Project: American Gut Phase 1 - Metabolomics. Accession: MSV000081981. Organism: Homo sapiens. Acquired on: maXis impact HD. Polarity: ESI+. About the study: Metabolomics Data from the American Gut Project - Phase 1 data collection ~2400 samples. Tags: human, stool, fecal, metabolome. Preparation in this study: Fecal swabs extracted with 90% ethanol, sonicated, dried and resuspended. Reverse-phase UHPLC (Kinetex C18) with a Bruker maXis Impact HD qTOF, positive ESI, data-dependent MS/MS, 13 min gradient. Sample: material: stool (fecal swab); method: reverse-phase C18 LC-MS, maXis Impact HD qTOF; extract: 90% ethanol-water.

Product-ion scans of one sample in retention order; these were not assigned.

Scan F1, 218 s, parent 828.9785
peak_mz = [87.043, 89.058, 133.084, 177.109, 481.260, 613.340, 820.475, 820.969, 826.501, 828.983];
intensity = [18, 43, 52, 34, 24, 24, 28, 21, 21, 100];

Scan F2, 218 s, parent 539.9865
peak_mz = [87.042, 89.058, 113.059, 131.068, 133.084, 177.112, 195.120, 221.132, 327.202, 537.329];
intensity = [10, 100, 6, 8, 76, 34, 7, 8, 8, 6];

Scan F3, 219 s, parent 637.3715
peak_mz = [89.058, 133.084, 166.088, 177.111, 188.103, 221.137, 243.152, 633.844, 634.350, 637.375];
intensity = [100, 64, 20, 65, 25, 20, 19, 25, 20, 27];

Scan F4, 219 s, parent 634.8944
peak_mz = [89.058, 131.069, 133.084, 166.088, 177.112, 210.117, 221.137, 232.128, 633.340, 634.897];
intensity = [94, 17, 100, 33, 53, 22, 43, 17, 82, 25];

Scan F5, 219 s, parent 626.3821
peak_mz = [89.058, 124.078, 133.084, 155.099, 177.111, 221.138, 301.151, 623.028, 624.030, 624.332];
intensity = [32, 11, 64, 12, 25, 12, 12, 100, 27, 13];

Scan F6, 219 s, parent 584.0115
peak_mz = [87.041, 89.058, 133.085, 177.111, 221.138, 327.200, 371.229, 459.280, 481.260, 525.284];
intensity = [15, 100, 95, 33, 11, 11, 10, 10, 10, 9];

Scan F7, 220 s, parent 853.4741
peak_mz = [89.057, 133.083, 177.110, 481.262, 842.481, 842.982, 850.462, 850.984, 851.496, 853.475];
intensity = [13, 16, 5, 9, 11, 9, 8, 25, 30, 100];

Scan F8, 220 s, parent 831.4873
peak_mz = [89.058, 133.085, 177.111, 239.146, 301.154, 818.995, 820.462, 828.449, 828.980, 829.456];
intensity = [100, 87, 42, 15, 21, 16, 22, 36, 70, 41];

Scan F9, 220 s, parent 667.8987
peak_mz = [89.058, 133.084, 177.110, 656.907, 657.409, 659.392, 659.886, 665.424, 665.918, 667.900];
intensity = [47, 43, 47, 16, 15, 28, 15, 20, 21, 100];

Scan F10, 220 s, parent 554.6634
peak_mz = [87.042, 89.058, 133.084, 175.097, 177.110, 195.121, 221.138, 327.201, 375.199, 459.276];
intensity = [18, 66, 100, 7, 40, 7, 12, 10, 7, 7];

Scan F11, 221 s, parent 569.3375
peak_mz = [87.042, 89.058, 133.084, 175.093, 177.112, 221.137, 239.146, 327.197, 371.226, 415.252];
intensity = [20, 88, 100, 8, 34, 11, 10, 14, 9, 10];

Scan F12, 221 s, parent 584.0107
peak_mz = [87.042, 89.058, 133.084, 177.111, 327.203, 393.209, 437.239, 481.258, 525.287, 569.314];
intensity = [11, 87, 100, 36, 11, 10, 10, 12, 10, 11];

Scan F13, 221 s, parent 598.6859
peak_mz = [87.043, 89.058, 131.069, 133.084, 134.087, 177.111, 239.148, 415.257, 481.266, 569.316];
intensity = [12, 100, 14, 88, 13, 43, 13, 13, 17, 12];

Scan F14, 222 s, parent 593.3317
peak_mz = [89.058, 133.084, 285.160, 343.164, 344.171, 345.175, 468.248, 591.318, 591.654, 593.333];
intensity = [26, 24, 13, 100, 77, 12, 11, 63, 14, 82];

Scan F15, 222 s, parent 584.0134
peak_mz = [87.042, 89.058, 131.067, 133.084, 134.091, 177.111, 221.136, 239.146, 415.248, 503.302];
intensity = [14, 100, 13, 90, 10, 54, 11, 11, 8, 8];

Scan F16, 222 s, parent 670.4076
peak_mz = [89.059, 102.067, 133.085, 155.097, 177.112, 221.137, 243.151, 265.162, 667.894, 668.393];
intensity = [79, 10, 100, 19, 64, 32, 33, 32, 27, 20];

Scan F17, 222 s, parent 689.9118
peak_mz = [89.058, 133.084, 144.077, 166.088, 177.110, 221.138, 681.394, 681.891, 687.438, 689.913];
intensity = [55, 63, 24, 18, 21, 22, 32, 19, 20, 100];

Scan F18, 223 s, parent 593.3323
peak_mz = [89.057, 133.084, 285.159, 343.165, 344.171, 345.174, 468.249, 470.264, 591.317, 593.333];
intensity = [11, 11, 12, 100, 75, 22, 11, 11, 46, 92];

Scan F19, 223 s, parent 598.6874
peak_mz = [87.043, 89.058, 133.084, 177.110, 221.134, 345.178, 470.264, 569.313, 595.346, 596.351];
intensity = [17, 100, 87, 31, 17, 16, 17, 11, 33, 21];

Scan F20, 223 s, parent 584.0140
peak_mz = [87.044, 89.058, 133.084, 177.111, 221.139, 265.160, 283.174, 327.195, 371.216, 581.352];
intensity = [16, 100, 96, 65, 17, 9, 10, 12, 9, 9];

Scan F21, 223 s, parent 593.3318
peak_mz = [89.059, 285.159, 343.165, 344.171, 345.178, 468.246, 469.256, 470.265, 591.317, 593.334];
intensity = [8, 10, 100, 72, 25, 8, 13, 14, 50, 80];

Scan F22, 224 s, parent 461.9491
peak_mz = [80.054, 87.041, 89.058, 102.064, 124.079, 133.084, 146.091, 155.100, 166.090, 177.111];
intensity = [29, 17, 63, 14, 24, 100, 16, 32, 11, 56];

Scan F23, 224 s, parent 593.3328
peak_mz = [285.158, 343.165, 344.171, 345.178, 468.250, 469.256, 470.265, 471.266, 591.318, 593.333];
intensity = [10, 100, 65, 28, 10, 8, 16, 5, 50, 76];

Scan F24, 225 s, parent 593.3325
peak_mz = [211.122, 285.159, 343.164, 344.171, 345.177, 468.248, 469.254, 470.263, 591.318, 593.333];
intensity = [5, 14, 100, 72, 32, 8, 9, 20, 48, 82];

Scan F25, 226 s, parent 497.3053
peak_mz = [87.042, 89.057, 102.065, 133.084, 166.089, 177.111, 188.102, 199.120, 215.127, 221.139];
intensity = [21, 92, 22, 100, 18, 38, 23, 19, 48, 25];

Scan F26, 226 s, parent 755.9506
peak_mz = [89.057, 133.085, 177.114, 188.105, 608.307, 745.458, 747.436, 753.482, 753.979, 755.951];
intensity = [46, 63, 44, 18, 19, 21, 29, 78, 33, 100];

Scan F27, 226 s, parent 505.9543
peak_mz = [89.058, 124.079, 133.083, 144.074, 166.087, 177.111, 188.104, 199.128, 221.136, 503.607];
intensity = [84, 30, 100, 31, 46, 49, 29, 23, 20, 19];

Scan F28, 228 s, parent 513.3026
peak_mz = [89.058, 133.084, 155.099, 166.089, 177.110, 210.116, 215.126, 221.136, 497.293, 511.612];
intensity = [100, 57, 19, 17, 29, 18, 41, 16, 17, 16];

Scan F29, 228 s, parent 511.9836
peak_mz = [87.042, 89.058, 124.079, 133.085, 144.073, 146.092, 166.087, 177.111, 188.103, 215.127];
intensity = [16, 96, 15, 100, 16, 14, 25, 44, 30, 25];

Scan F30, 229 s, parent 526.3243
peak_mz = [89.057, 124.080, 133.085, 144.076, 166.090, 177.111, 188.100, 215.123, 221.139, 232.129];
intensity = [97, 29, 100, 24, 27, 55, 36, 20, 26, 18];

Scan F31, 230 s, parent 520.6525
peak_mz = [89.058, 102.067, 124.079, 133.084, 146.092, 155.097, 177.111, 199.125, 221.137, 265.161];
intensity = [81, 43, 31, 100, 20, 46, 50, 26, 36, 19];

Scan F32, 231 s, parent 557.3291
peak_mz = [87.041, 89.058, 133.084, 144.074, 155.097, 177.110, 188.103, 210.118, 215.125, 221.139];
intensity = [23, 68, 100, 30, 23, 57, 24, 26, 45, 36];

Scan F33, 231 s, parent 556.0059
peak_mz = [89.058, 102.066, 133.084, 146.093, 155.101, 166.088, 177.110, 188.104, 215.127, 221.141];
intensity = [58, 28, 100, 27, 21, 21, 50, 25, 33, 19];

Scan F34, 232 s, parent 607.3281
peak_mz = [133.084, 180.099, 181.104, 303.135, 303.171, 317.149, 358.175, 359.182, 482.230, 607.329];
intensity = [4, 16, 4, 4, 13, 5, 7, 6, 4, 100];

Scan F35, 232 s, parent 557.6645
peak_mz = [89.058, 102.066, 124.077, 133.084, 144.076, 177.112, 188.108, 210.120, 215.126, 221.134];
intensity = [87, 17, 22, 100, 26, 61, 28, 20, 32, 25];

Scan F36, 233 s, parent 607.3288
peak_mz = [168.102, 180.101, 181.104, 257.128, 303.134, 303.168, 304.174, 358.176, 359.182, 607.329];
intensity = [5, 14, 3, 4, 4, 7, 3, 12, 5, 100];

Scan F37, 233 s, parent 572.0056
peak_mz = [89.058, 133.084, 144.074, 155.098, 177.111, 199.125, 210.120, 215.125, 221.139, 570.322];
intensity = [100, 75, 21, 21, 57, 20, 21, 21, 21, 18];

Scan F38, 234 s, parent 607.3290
peak_mz = [166.086, 168.100, 180.100, 303.170, 358.175, 359.183, 411.237, 483.262, 605.299, 607.329];
intensity = [5, 10, 24, 18, 20, 9, 6, 6, 5, 100];

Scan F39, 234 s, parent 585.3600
peak_mz = [89.057, 124.079, 133.084, 144.077, 177.112, 188.101, 210.117, 215.126, 221.137, 567.339];
intensity = [74, 29, 100, 32, 89, 30, 32, 40, 23, 21];

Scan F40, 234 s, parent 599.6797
peak_mz = [89.057, 133.085, 166.087, 168.113, 177.111, 215.126, 221.136, 232.128, 259.151, 599.683];
intensity = [57, 100, 25, 24, 40, 70, 24, 28, 22, 29];

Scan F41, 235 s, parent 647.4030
peak_mz = [89.058, 133.084, 197.115, 215.126, 216.133, 259.151, 303.181, 611.358, 629.374, 647.405];
intensity = [22, 12, 7, 100, 13, 22, 10, 9, 8, 16];

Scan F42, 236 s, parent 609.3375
peak_mz = [89.058, 124.076, 133.083, 177.112, 180.100, 303.170, 358.177, 359.182, 607.323, 609.338];
intensity = [33, 17, 21, 19, 100, 60, 31, 23, 17, 26];

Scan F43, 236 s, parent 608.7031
peak_mz = [89.058, 124.077, 133.084, 168.102, 177.111, 180.101, 221.137, 303.168, 358.175, 359.181];
intensity = [30, 17, 24, 18, 28, 100, 13, 64, 24, 20];

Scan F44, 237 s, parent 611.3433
peak_mz = [89.058, 133.085, 177.110, 180.101, 181.103, 303.170, 304.173, 358.173, 608.343, 609.338];
intensity = [15, 25, 17, 100, 14, 70, 19, 14, 34, 30];

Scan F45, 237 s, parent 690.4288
peak_mz = [89.059, 133.084, 215.127, 216.130, 241.143, 259.156, 303.180, 347.200, 655.394, 690.427];
intensity = [15, 26, 95, 22, 9, 18, 22, 12, 7, 100];

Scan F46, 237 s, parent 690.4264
peak_mz = [133.085, 174.090, 215.127, 216.131, 259.152, 303.180, 364.169, 655.399, 674.420, 690.428];
intensity = [27, 9, 92, 23, 25, 13, 8, 9, 8, 100];

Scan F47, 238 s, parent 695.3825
peak_mz = [133.083, 177.112, 192.097, 215.127, 221.146, 507.277, 556.298, 692.430, 693.350, 695.383];
intensity = [4, 2, 2, 3, 2, 3, 2, 2, 2, 100];

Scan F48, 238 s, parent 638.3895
peak_mz = [89.058, 133.084, 177.112, 199.124, 221.133, 232.129, 243.145, 265.166, 636.295, 636.381];
intensity = [87, 100, 41, 35, 30, 31, 23, 20, 15, 18];

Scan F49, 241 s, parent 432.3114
peak_mz = [126.091, 145.016, 146.027, 242.119, 273.180, 316.152, 413.298, 415.232, 430.261, 432.311];
intensity = [7, 5, 5, 8, 7, 7, 6, 8, 6, 100];

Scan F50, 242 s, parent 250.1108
peak_mz = [83.057, 134.043, 149.126, 167.028, 182.050, 183.049, 194.048, 234.055, 235.070, 250.109];
intensity = [4, 8, 3, 3, 100, 6, 13, 7, 4, 56];

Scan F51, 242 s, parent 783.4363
peak_mz = [133.081, 215.127, 216.140, 295.689, 317.147, 362.998, 496.285, 677.360, 779.485, 783.436];
intensity = [4, 3, 3, 3, 2, 2, 3, 3, 4, 100];

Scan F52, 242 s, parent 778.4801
peak_mz = [89.059, 133.084, 215.130, 259.152, 286.144, 303.176, 431.212, 776.349, 776.420, 778.482];
intensity = [41, 31, 77, 33, 28, 27, 26, 15, 18, 100];

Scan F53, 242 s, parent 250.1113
peak_mz = [114.007, 131.003, 134.045, 165.020, 167.025, 182.048, 183.046, 194.048, 234.060, 250.112];
intensity = [5, 5, 14, 6, 5, 100, 6, 6, 7, 82];

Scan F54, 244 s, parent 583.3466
peak_mz = [89.057, 133.098, 201.161, 219.173, 237.183, 238.185, 247.167, 265.180, 283.192, 319.211];
intensity = [26, 22, 31, 26, 100, 24, 24, 46, 91, 70];

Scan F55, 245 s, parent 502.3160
peak_mz = [89.057, 114.053, 133.084, 159.114, 227.137, 345.142, 386.269, 420.190, 500.340, 502.316];
intensity = [6, 89, 7, 7, 7, 17, 6, 7, 32, 100];

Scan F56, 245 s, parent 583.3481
peak_mz = [89.059, 133.085, 221.131, 229.159, 237.185, 247.171, 265.175, 283.187, 319.212, 580.376];
intensity = [60, 48, 28, 28, 100, 49, 41, 86, 67, 34];

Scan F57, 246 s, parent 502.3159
peak_mz = [89.059, 114.052, 115.057, 133.084, 137.096, 162.111, 443.223, 486.318, 500.339, 502.319];
intensity = [7, 78, 10, 10, 7, 6, 6, 6, 47, 100];

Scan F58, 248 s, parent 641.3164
peak_mz = [180.102, 229.144, 301.155, 303.173, 329.152, 429.166, 431.179, 516.230, 639.310, 641.317];
intensity = [44, 40, 57, 55, 22, 86, 28, 34, 40, 100];

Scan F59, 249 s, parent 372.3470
peak_mz = [184.209, 200.201, 202.214, 216.194, 370.331, 372.346];
intensity = [1, 1, 2, 4, 31, 100];

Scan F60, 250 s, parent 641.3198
peak_mz = [89.057, 133.081, 177.114, 180.102, 301.154, 329.146, 429.166, 430.167, 431.183, 641.316];
intensity = [25, 33, 23, 90, 57, 24, 100, 28, 31, 64];

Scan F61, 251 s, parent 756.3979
peak_mz = [268.132, 270.149, 280.127, 303.167, 343.164, 344.168, 395.233, 753.427, 754.387, 756.398];
intensity = [31, 27, 18, 24, 50, 34, 39, 20, 53, 100];

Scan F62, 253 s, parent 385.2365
peak_mz = [121.061, 161.094, 165.068, 309.185, 321.216, 331.207, 339.231, 349.215, 367.222, 385.239];
intensity = [47, 65, 61, 60, 84, 54, 77, 70, 81, 100];

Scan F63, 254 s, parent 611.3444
peak_mz = [148.075, 150.090, 166.085, 168.102, 180.100, 275.173, 291.169, 293.185, 609.330, 611.346];
intensity = [22, 43, 44, 81, 20, 31, 31, 100, 22, 53];

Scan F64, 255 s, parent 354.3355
peak_mz = [112.084, 194.786, 200.203, 202.219, 233.156, 235.132, 297.706, 332.142, 334.191, 354.337];
intensity = [4, 4, 19, 9, 6, 4, 4, 5, 4, 100];

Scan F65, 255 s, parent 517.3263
peak_mz = [95.084, 128.069, 296.142, 325.257, 327.203, 374.194, 443.285, 500.313, 515.344, 517.325];
intensity = [17, 37, 18, 19, 17, 16, 18, 19, 29, 100];

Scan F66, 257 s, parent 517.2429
peak_mz = [185.095, 215.105, 223.111, 245.115, 351.194, 379.187, 397.198, 421.195, 439.211, 517.246];
intensity = [22, 22, 23, 48, 24, 20, 24, 31, 46, 100];

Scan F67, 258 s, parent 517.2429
peak_mz = [185.093, 245.117, 351.196, 379.191, 397.199, 415.213, 421.200, 439.212, 457.221, 517.243];
intensity = [23, 39, 26, 32, 23, 28, 40, 36, 35, 100];

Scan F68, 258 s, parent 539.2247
peak_mz = [177.129, 341.186, 427.293, 432.194, 480.210, 523.250, 536.315, 537.278, 537.332, 539.226];
intensity = [11, 10, 8, 8, 10, 10, 29, 10, 18, 100];

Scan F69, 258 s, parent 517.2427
peak_mz = [95.048, 221.132, 245.115, 352.201, 397.196, 415.216, 421.201, 439.209, 499.318, 517.245];
intensity = [16, 24, 23, 23, 27, 17, 31, 42, 16, 100];

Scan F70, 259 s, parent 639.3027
peak_mz = [133.085, 301.155, 329.146, 401.171, 429.166, 430.179, 431.183, 516.237, 517.237, 639.304];
intensity = [11, 62, 16, 20, 40, 11, 31, 18, 11, 100];

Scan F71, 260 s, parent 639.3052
peak_mz = [259.142, 301.155, 302.158, 328.146, 329.148, 429.167, 430.174, 431.178, 516.230, 639.303];
intensity = [14, 70, 30, 26, 26, 54, 17, 59, 30, 100];

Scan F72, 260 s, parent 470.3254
peak_mz = [109.098, 168.102, 194.115, 206.118, 216.130, 220.131, 233.150, 408.163, 454.335, 470.326];
intensity = [3, 4, 13, 12, 3, 5, 4, 3, 3, 100];

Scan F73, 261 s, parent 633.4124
peak_mz = [246.131, 388.283, 389.287, 490.320, 543.386, 544.378, 630.408, 631.279, 631.353, 633.412];
intensity = [17, 76, 12, 14, 35, 20, 12, 14, 17, 100];

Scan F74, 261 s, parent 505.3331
peak_mz = [155.097, 159.112, 369.273, 370.292, 485.312, 486.325, 487.305, 502.335, 503.302, 505.336];
intensity = [3, 3, 5, 3, 3, 4, 4, 3, 3, 100];

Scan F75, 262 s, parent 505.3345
peak_mz = [89.053, 187.147, 274.176, 294.175, 427.283, 485.323, 486.317, 502.333, 503.317, 505.335];
intensity = [1, 1, 2, 1, 1, 1, 3, 2, 2, 100];

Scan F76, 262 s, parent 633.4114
peak_mz = [200.130, 246.131, 388.284, 389.293, 407.258, 543.378, 544.384, 630.405, 631.395, 633.415];
intensity = [21, 23, 57, 14, 13, 32, 13, 13, 15, 100];

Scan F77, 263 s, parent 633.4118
peak_mz = [199.144, 200.127, 228.123, 246.134, 301.152, 388.283, 389.289, 412.283, 543.381, 633.410];
intensity = [11, 19, 10, 10, 11, 100, 16, 17, 35, 78];

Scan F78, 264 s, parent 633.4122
peak_mz = [228.122, 246.135, 388.283, 389.283, 394.276, 412.281, 543.380, 544.377, 630.396, 633.414];
intensity = [12, 10, 65, 23, 19, 10, 27, 19, 12, 100];

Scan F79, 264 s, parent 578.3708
peak_mz = [388.284, 389.284, 424.284, 425.263, 442.301, 443.277, 444.294, 502.319, 575.364, 578.370];
intensity = [22, 10, 5, 4, 8, 6, 4, 4, 4, 100];

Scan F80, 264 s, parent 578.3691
peak_mz = [172.094, 190.103, 361.250, 388.284, 389.290, 442.294, 443.285, 488.339, 502.316, 578.368];
intensity = [2, 2, 3, 13, 3, 4, 3, 2, 3, 100];

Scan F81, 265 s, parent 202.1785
peak_mz = [137.093, 153.957, 174.182, 176.974, 183.977, 184.168, 185.046, 193.951, 202.179];
intensity = [8, 8, 46, 7, 5, 23, 6, 8, 100];

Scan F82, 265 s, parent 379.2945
peak_mz = [147.079, 151.070, 245.189, 273.185, 290.212, 344.256, 345.263, 361.284, 362.287, 379.295];
intensity = [4, 3, 6, 8, 3, 14, 5, 68, 17, 100];

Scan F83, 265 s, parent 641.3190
peak_mz = [89.059, 257.127, 301.155, 302.159, 429.164, 431.180, 516.231, 517.240, 639.308, 641.316];
intensity = [14, 14, 61, 17, 42, 15, 100, 21, 19, 49];

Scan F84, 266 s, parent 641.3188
peak_mz = [285.125, 301.153, 302.159, 303.135, 429.165, 430.169, 431.180, 516.233, 517.234, 641.319];
intensity = [16, 80, 21, 18, 50, 16, 37, 100, 28, 49];

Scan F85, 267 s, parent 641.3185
peak_mz = [301.153, 302.161, 328.141, 401.177, 429.162, 431.184, 516.234, 517.233, 639.311, 641.319];
intensity = [84, 18, 14, 15, 46, 41, 100, 48, 36, 64];

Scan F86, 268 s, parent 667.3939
peak_mz = [188.112, 277.135, 280.116, 388.284, 389.283, 454.293, 490.317, 577.361, 579.371, 667.399];
intensity = [12, 11, 31, 100, 15, 13, 13, 32, 15, 63];

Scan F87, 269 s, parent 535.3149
peak_mz = [456.291, 457.294, 474.302, 475.303, 476.301, 517.308, 518.291, 519.296, 533.306, 535.323];
intensity = [49, 19, 100, 34, 17, 20, 46, 31, 18, 16];

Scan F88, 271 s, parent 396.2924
peak_mz = [87.092, 147.081, 240.235, 245.189, 330.250, 359.262, 360.262, 377.276, 378.281, 396.292];
intensity = [13, 10, 12, 25, 19, 16, 15, 100, 27, 65];

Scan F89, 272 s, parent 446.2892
peak_mz = [147.114, 189.129, 325.253, 326.254, 335.237, 353.250, 371.256, 372.262, 444.273, 446.292];
intensity = [14, 8, 17, 11, 12, 11, 35, 7, 7, 100];

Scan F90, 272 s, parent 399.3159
peak_mz = [159.118, 205.190, 239.251, 282.249, 299.287, 363.302, 381.313, 382.302, 383.297, 397.303];
intensity = [26, 20, 20, 23, 22, 44, 100, 21, 39, 42];

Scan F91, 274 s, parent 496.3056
peak_mz = [133.100, 323.236, 351.238, 369.237, 387.245, 477.319, 479.345, 493.312, 494.312, 496.312];
intensity = [27, 30, 26, 28, 28, 26, 21, 24, 23, 100];

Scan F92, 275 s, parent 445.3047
peak_mz = [149.096, 165.066, 172.113, 285.179, 286.197, 365.288, 368.808, 427.284, 429.286, 445.305];
intensity = [5, 4, 6, 4, 5, 4, 5, 4, 7, 100];

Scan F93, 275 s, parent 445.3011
peak_mz = [131.082, 147.117, 393.283, 399.288, 425.295, 428.325, 429.292, 443.248, 443.343, 445.305];
intensity = [5, 6, 7, 15, 5, 7, 11, 10, 6, 100];

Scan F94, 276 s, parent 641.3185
peak_mz = [301.153, 302.157, 328.142, 329.150, 429.167, 431.180, 516.235, 517.235, 639.304, 641.322];
intensity = [67, 13, 14, 12, 37, 21, 100, 27, 13, 66];

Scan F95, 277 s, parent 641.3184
peak_mz = [301.154, 302.155, 303.136, 329.147, 429.163, 431.183, 516.232, 517.233, 639.303, 641.320];
intensity = [65, 16, 14, 15, 37, 24, 100, 34, 29, 83];

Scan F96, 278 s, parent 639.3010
peak_mz = [241.131, 301.155, 302.153, 328.141, 429.159, 431.179, 516.232, 517.234, 637.292, 639.298];
intensity = [18, 89, 31, 13, 28, 35, 100, 23, 17, 62];

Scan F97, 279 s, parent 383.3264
peak_mz = [161.128, 321.166, 348.290, 349.297, 363.295, 365.315, 366.320, 381.187, 381.304, 383.328];
intensity = [7, 14, 30, 5, 17, 100, 17, 38, 23, 26];

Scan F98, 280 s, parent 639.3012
peak_mz = [273.158, 301.153, 302.147, 329.147, 429.165, 430.172, 431.174, 516.229, 637.287, 639.305];
intensity = [27, 100, 21, 13, 30, 13, 25, 41, 31, 41];

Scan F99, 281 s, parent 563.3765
peak_mz = [133.083, 149.094, 328.143, 391.434, 522.740, 540.352, 560.336, 561.297, 561.350, 563.378];
intensity = [2, 2, 2, 2, 2, 2, 2, 3, 4, 100];

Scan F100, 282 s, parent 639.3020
peak_mz = [301.156, 303.127, 328.137, 329.148, 429.168, 431.177, 516.234, 517.233, 637.287, 639.299];
intensity = [100, 13, 12, 13, 48, 35, 46, 14, 46, 98];
